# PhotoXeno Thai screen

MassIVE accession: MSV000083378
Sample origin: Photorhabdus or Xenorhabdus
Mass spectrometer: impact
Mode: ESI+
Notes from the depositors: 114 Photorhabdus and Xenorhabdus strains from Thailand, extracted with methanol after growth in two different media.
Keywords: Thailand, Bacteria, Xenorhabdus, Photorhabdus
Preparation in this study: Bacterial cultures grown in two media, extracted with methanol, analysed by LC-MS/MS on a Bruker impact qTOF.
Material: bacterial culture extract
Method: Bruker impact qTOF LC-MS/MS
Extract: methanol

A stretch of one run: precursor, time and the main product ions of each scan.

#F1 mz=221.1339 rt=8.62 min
dominant (over 50%): m/z 121.028	134.956
intermediate (15 to 50%): m/z 95.044	96.089	116.006	118.038	129.010	135.007	135.041	136.949	140.000	146.013	149.005	149.022	149.957	150.027	163.022	164.965	173.038	191.085	198.043	204.092	205.119	207.029	209.007
minor (up to 15%): m/z 102.045	107.047	116.057	118.990	130.024	151.005	152.968	156.083	173.117	176.022	205.093

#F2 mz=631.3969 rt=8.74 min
dominant (over 50%): m/z 327.196
intermediate (15 to 50%): m/z 102.066	124.080	133.085
minor (up to 15%): m/z 99.079	111.071	113.058	115.074	117.091	125.082	131.069	134.088	144.076	146.094	155.098	157.121	166.091	168.108	175.095	177.112	188.103	190.119	207.787	221.139	232.131	243.150	254.143	328.200	329.194	359.133	626.961	627.157	627.359	627.560	627.755	629.353

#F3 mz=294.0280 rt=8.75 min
dominant (over 50%): m/z 190.086	205.110	280.133	281.139
intermediate (15 to 50%): m/z 103.054	108.051	115.053	116.061	153.016	162.054	165.068	168.088	172.078	173.060	175.112	176.070	181.104	189.088	191.089	206.112	213.096	219.079	221.095	224.103	236.084	237.092	237.169	238.087	249.089	254.117	266.118	279.136	282.144
minor (up to 15%): m/z 105.070	134.096	209.079

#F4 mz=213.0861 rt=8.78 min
dominant (over 50%): m/z 107.048
intermediate (15 to 50%): m/z 103.053	135.044	152.062	165.070	166.076	167.085	176.062
minor (up to 15%): m/z 95.048	102.045	104.059	105.033	105.043	105.068	108.052	109.027	115.053	121.028	128.061	129.069	136.048	141.069	142.076	143.087	151.054	153.065	155.085	168.088	169.064	177.069	178.074	179.061	194.072	195.079	197.060	198.065

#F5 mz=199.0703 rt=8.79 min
dominant (over 50%): m/z 152.061	153.069	165.069	181.065
intermediate (15 to 50%): m/z 115.053	128.061	141.070	151.053	154.072	166.076	177.069
minor (up to 15%): m/z 98.013	98.061	103.052	104.063	116.987	117.055	122.005	126.050	129.067	133.073	136.097	145.065	150.111	155.059	157.065	163.075	167.081	169.069	176.059	178.078	183.925	194.070	196.087	196.161	197.065

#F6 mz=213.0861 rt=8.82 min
dominant (over 50%): m/z 107.048	152.062	165.070
intermediate (15 to 50%): m/z 103.053	128.061	135.044	166.076	167.085	176.062	177.070
minor (up to 15%): m/z 104.060	105.032	105.042	108.051	109.027	115.054	117.069	121.027	129.068	136.046	141.069	142.076	143.084	150.047	151.054	153.066	154.075	155.058	155.084	164.061	168.091	169.065	178.076	179.061	194.072	195.081

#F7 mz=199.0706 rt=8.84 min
dominant (over 50%): m/z 115.053	152.061	153.069
intermediate (15 to 50%): m/z 98.059	116.059	117.068	128.061	129.066	131.084	141.070	155.084	165.070	166.077	168.091	176.061	177.070	181.066	197.061	197.129
minor (up to 15%): m/z 96.042	126.972	128.946	140.048	142.041	145.064	151.055	154.074	154.091	155.059	157.066	157.102	172.101	178.119	194.080	195.082	196.087

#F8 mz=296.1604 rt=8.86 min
dominant (over 50%): m/z 190.085	205.109
intermediate (15 to 50%): m/z 162.089	167.084	212.045	236.083	237.091	240.044	266.119	280.135	281.140	286.047
minor (up to 15%): m/z 105.033	106.066	115.052	129.069	135.043	151.043	157.067	162.055	173.059	184.053	189.090	190.108	191.089	202.075	219.079	249.088	255.139	256.036	257.045	263.104	264.115	266.146	268.038	282.146

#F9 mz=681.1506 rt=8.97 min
dominant (over 50%): m/z 102.066	124.080	133.085
intermediate (15 to 50%): m/z 117.090	144.076	146.093	155.099	177.112
minor (up to 15%): m/z 99.079	111.071	113.059	115.074	118.093	131.070	134.088	157.123	159.101	161.118	166.090	167.090	168.107	175.097	175.133	178.115	188.102	190.120	193.109	199.093	199.124	210.116	221.140	232.130	243.153	279.818	309.189	367.078

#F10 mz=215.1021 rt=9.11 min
dominant (over 50%): m/z 158.189
intermediate (15 to 50%): m/z 134.956	135.042	159.195	211.145	215.106
minor (up to 15%): m/z 95.052	98.058	105.073	107.047	114.031	114.092	123.043	129.066	138.124	143.088	146.937	147.071	148.047	149.076	152.065	154.072	156.083	160.073	166.029	167.085	178.028	178.944	183.147	191.089	192.095	197.082	200.044	209.104	212.146	213.093

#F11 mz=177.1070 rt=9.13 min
dominant (over 50%): m/z 101.001
intermediate (15 to 50%): m/z 95.054	105.971	117.069	128.062	130.063	132.132	155.061
minor (up to 15%): m/z 95.971	98.074	100.937	101.951	102.026	102.092	104.048	107.058	108.988	115.054	115.973	116.059	120.067	122.085	123.095	125.069	126.049	132.078	134.970	135.053	136.103	147.066	149.105	151.018	159.015	160.077	160.945	161.067

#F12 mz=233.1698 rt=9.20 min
dominant (over 50%): m/z 141.069
intermediate (15 to 50%): m/z 95.083	96.064	97.993	98.975	107.045	115.055	118.968	119.085	122.093	123.998	124.015	124.992	125.066	128.065	128.962	130.088	130.965	133.099	134.957	138.017	142.017	142.072	143.086	151.110	152.063	154.079	155.081	159.000	161.004	167.087	169.102	185.095	189.042	202.077	223.078

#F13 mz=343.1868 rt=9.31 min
dominant (over 50%): m/z 343.192
minor (up to 15%): m/z 95.085	107.087	117.069	119.089	121.050	132.957	134.954	137.044	141.021	150.874	152.059	153.071	160.024	163.105	163.942	177.963	187.225	190.088	193.097	195.043	213.091	223.077	227.034	235.091	239.030	253.909	254.050	256.089	268.263	301.072	304.274	315.049	330.114	338.077	340.361

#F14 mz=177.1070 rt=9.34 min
dominant (over 50%): m/z 101.003	128.063
intermediate (15 to 50%): m/z 95.084	106.995	109.079	115.057	117.999	118.068	129.069	135.090
minor (up to 15%): m/z 97.993	101.949	102.005	102.949	104.048	112.995	115.967	117.071	119.061	119.086	121.078	121.098	122.085	123.035	131.052	132.076	132.940	132.962	136.098	136.951	137.102	142.990	145.073	150.107	162.096	163.060

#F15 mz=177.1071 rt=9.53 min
dominant (over 50%): m/z 101.003
intermediate (15 to 50%): m/z 107.003	108.083	115.053	116.003	117.070	118.002	118.039	118.070	119.083	120.044	121.086	122.083	127.049	128.059	130.063	135.091	149.021	155.061	157.058	160.070	162.949
minor (up to 15%): m/z 101.036	102.922	106.062	107.057	117.029	118.057	129.066	130.953	146.098	151.122	160.106	163.058	167.090	168.953

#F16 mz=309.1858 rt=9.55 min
dominant (over 50%): m/z 117.069	118.071	136.973
intermediate (15 to 50%): m/z 103.004	111.007	118.919	123.010	132.087	134.954	136.928	175.035	202.997	254.211
minor (up to 15%): m/z 97.989	98.098	103.086	105.068	107.084	128.058	136.992	138.937	142.074	151.965	152.944	154.982	156.979	173.076	179.089	181.098	191.003	228.001	231.004	238.086	248.917	250.116	261.114

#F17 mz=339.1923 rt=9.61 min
dominant (over 50%): m/z 339.196
intermediate (15 to 50%): m/z 179.965	185.165
minor (up to 15%): m/z 97.990	109.099	114.091	129.099	130.086	130.104	131.000	132.959	134.954	134.977	142.072	147.113	150.948	154.966	156.890	171.151	175.039	176.985	206.020	214.160	220.084	221.059	230.995	234.789	249.026	255.068	259.032	265.077	275.203	293.047	304.156	324.173	335.241

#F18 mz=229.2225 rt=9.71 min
dominant (over 50%): m/z 172.205
minor (up to 15%): m/z 95.059	95.087	96.044	97.100	99.116	100.931	104.089	114.971	115.054	116.926	117.935	125.074	131.072	133.042	136.074	137.083	147.045	149.031	152.062	156.076	169.125	172.146	173.210	182.079	184.079	191.084	197.113	210.092

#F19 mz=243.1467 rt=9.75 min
dominant (over 50%): m/z 120.080
intermediate (15 to 50%): m/z 95.084	103.053	117.068	150.994	153.891	154.073	179.086	184.206
minor (up to 15%): m/z 98.060	105.067	109.100	111.042	114.088	121.083	122.896	123.119	130.086	134.978	140.982	145.101	148.003	148.912	152.951	157.058	166.072	167.014	167.073	168.920	173.131	181.104	183.106	194.094	198.070	221.057	227.093

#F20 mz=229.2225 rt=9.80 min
dominant (over 50%): m/z 172.205
intermediate (15 to 50%): m/z 173.210
minor (up to 15%): m/z 95.082	97.968	98.959	99.115	100.931	103.089	103.932	105.995	115.054	115.863	115.972	116.055	117.064	118.945	125.069	126.975	129.069	129.949	130.056	134.955	134.982	146.075	151.076	152.941	153.103	154.880	169.968	170.189	173.909	174.211	183.117	186.098	219.080	226.122

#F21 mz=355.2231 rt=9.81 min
dominant (over 50%): m/z 282.279
intermediate (15 to 50%): m/z 125.095	131.046	152.986	154.941	210.124	220.089	263.047	279.098	283.281	291.229
minor (up to 15%): m/z 97.074	98.974	121.100	128.040	153.074	162.942	164.960	192.094	205.162	207.050	214.032	219.012	224.083	230.945	231.087	239.011	241.101	249.187	267.118	281.193	281.991	301.027	321.004	336.153	340.209

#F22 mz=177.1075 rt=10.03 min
dominant (over 50%): m/z 101.002	117.069
intermediate (15 to 50%): m/z 100.988	101.949	103.054	105.071	115.053	116.966	120.079	121.099	127.052	128.063	131.083	132.938	163.088
minor (up to 15%): m/z 96.089	96.937	102.048	104.051	109.051	116.007	116.045	118.074	119.963	122.083	132.006	132.102	135.091	135.109	143.037	147.960	151.047	155.056	160.074	163.019	163.061

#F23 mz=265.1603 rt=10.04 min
dominant (over 50%): m/z 98.983
intermediate (15 to 50%): m/z 97.966	99.009	99.063	133.083	155.148	157.099	192.091
minor (up to 15%): m/z 97.990	102.914	107.085	109.053	111.038	113.965	116.968	116.985	135.092	136.929	152.070	155.971	165.069	168.944	169.118	178.932	179.965	182.117	184.097	185.106	191.085	203.082	205.091	227.071	236.114	249.150	262.119	262.138

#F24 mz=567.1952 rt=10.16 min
dominant (over 50%): m/z 102.066	124.080	133.085	177.112	525.155	567.200
intermediate (15 to 50%): m/z 117.090	144.076	146.094	168.106	434.101	461.125	476.146	526.155	550.194
minor (up to 15%): m/z 99.079	115.076	131.070	134.088	155.098	166.090	175.132	210.120	212.131	221.142	315.033	375.200	391.084	419.078	433.091	435.102	462.126	517.168	532.188	537.152	549.193

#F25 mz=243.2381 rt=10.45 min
dominant (over 50%): m/z 98.059	120.080	186.222
intermediate (15 to 50%): m/z 95.046	98.981	103.052	114.971	125.939	139.004	148.962	150.908	152.062	153.893	154.073	155.058	162.064	164.102	165.101	168.058	187.226	191.086
minor (up to 15%): m/z 116.967	123.004	127.960	132.982	133.076	148.913	166.962	172.110	183.087	185.872	197.080	198.064	198.217	204.092	226.124

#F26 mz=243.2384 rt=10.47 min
dominant (over 50%): m/z 186.221
intermediate (15 to 50%): m/z 98.060	120.079	154.071
minor (up to 15%): m/z 95.083	98.984	104.046	105.067	111.078	121.064	121.084	123.005	128.958	133.957	141.071	141.966	143.059	144.972	149.972	153.062	153.109	153.890	154.098	156.956	161.952	162.973	165.071	168.912	170.946	181.017	185.109	186.032	187.227	215.154	222.091	235.108

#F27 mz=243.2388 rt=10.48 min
dominant (over 50%): m/z 154.074	186.223
intermediate (15 to 50%): m/z 98.059	116.969	120.080	123.043	132.082	137.073	137.927	187.223	187.240	210.071	227.138	239.104
minor (up to 15%): m/z 95.083	100.935	102.972	118.965	120.989	126.079	128.063	130.124	131.103	134.930	136.931	148.976	153.968	156.082	170.057	171.085	171.119	182.980	184.202	185.095	192.094	196.118

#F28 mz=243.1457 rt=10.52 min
dominant (over 50%): m/z 98.060	98.982	120.080	154.072
intermediate (15 to 50%): m/z 100.111	102.970	105.046	111.043	112.024	116.968	118.071	119.057	121.082	123.115	128.104	129.014	142.040	143.102	149.978	152.052	164.948	170.058	172.075	172.130	173.115	180.997	182.975	186.223	187.218	190.878	191.079	197.121	202.075	223.126	229.073	241.144

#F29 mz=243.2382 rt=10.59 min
dominant (over 50%): m/z 186.222
intermediate (15 to 50%): m/z 120.079
minor (up to 15%): m/z 97.004	98.060	98.982	99.116	102.956	103.057	121.102	123.922	127.974	128.064	128.998	130.026	131.049	141.069	143.086	143.969	152.051	154.075	155.058	156.087	161.111	162.946	162.974	165.071	168.918	172.112	174.069	179.038	187.223	188.224	200.231	207.062	210.070	239.047

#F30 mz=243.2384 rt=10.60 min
dominant (over 50%): m/z 186.221
minor (up to 15%): m/z 95.084	97.076	98.060	102.926	103.053	107.968	115.055	116.062	117.105	117.978	118.920	120.080	121.087	125.923	131.086	143.965	151.028	151.146	153.066	153.890	154.071	155.080	156.941	158.060	162.102	168.056	176.059	183.006	184.982	187.227	200.250	210.069	226.123	231.078	240.107

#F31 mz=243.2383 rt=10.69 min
dominant (over 50%): m/z 120.079	154.073
intermediate (15 to 50%): m/z 96.958	98.061	103.053	103.992	121.967	123.035	123.054	126.079	126.962	152.097	152.992	153.893	155.089	162.974	180.990	186.226	187.231	199.115	226.121	240.266
minor (up to 15%): m/z 102.916	104.055	105.953	112.026	116.998	125.070	165.066	167.033	179.077	200.109	205.103	212.105	239.100	241.049

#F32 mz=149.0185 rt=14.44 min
dominant (over 50%): m/z 135.103
intermediate (15 to 50%): m/z 106.063	120.078	121.088	134.096
minor (up to 15%): m/z 95.049	104.059	105.055	105.956	107.059	107.072	107.084	109.075	118.062	121.036	121.967	122.093	123.043	131.964	132.051	132.065	133.069	133.961	134.060	135.031	136.105

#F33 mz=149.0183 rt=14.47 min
dominant (over 50%): m/z 134.096	135.105	136.106
intermediate (15 to 50%): m/z 102.965	103.054	107.059	107.072	119.071	120.078	121.088	121.104	133.960	147.091
minor (up to 15%): m/z 105.950	106.001	109.072	120.045	121.040	123.965	132.070	133.074	134.127	140.112
